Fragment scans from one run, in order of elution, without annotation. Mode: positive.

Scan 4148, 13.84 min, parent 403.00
m/z,rel_int
403.0000,100

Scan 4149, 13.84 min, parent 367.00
m/z,rel_int
367.0000,100

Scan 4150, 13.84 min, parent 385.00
m/z,rel_int
385.0000,100

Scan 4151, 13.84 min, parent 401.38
m/z,rel_int
401.3800,100

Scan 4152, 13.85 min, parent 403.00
m/z,rel_int
403.0000,100

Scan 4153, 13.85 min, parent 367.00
m/z,rel_int
367.0000,100

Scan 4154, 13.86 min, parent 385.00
m/z,rel_int
385.0000,100

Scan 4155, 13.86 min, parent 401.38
m/z,rel_int
383.3300,1
401.3800,100

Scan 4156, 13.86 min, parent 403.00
m/z,rel_int
403.0000,100

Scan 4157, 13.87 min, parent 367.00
m/z,rel_int
367.0000,100

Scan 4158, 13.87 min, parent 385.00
m/z,rel_int
385.0000,100

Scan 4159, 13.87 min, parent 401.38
m/z,rel_int
383.3300,2
401.3800,100

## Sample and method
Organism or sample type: Mus musculus
MS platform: Thermo TSQ Quantiva
Material: Liver
Method: C4 analysis, targeted LC-MS
Genotype: liver-specific TCF7L2 DNA-binding domain deletion (Hep-TCF7L2 delta DBD)
Treatment: choline-deficient high-fat diet (CDAHFD) for 8 weeks
Study: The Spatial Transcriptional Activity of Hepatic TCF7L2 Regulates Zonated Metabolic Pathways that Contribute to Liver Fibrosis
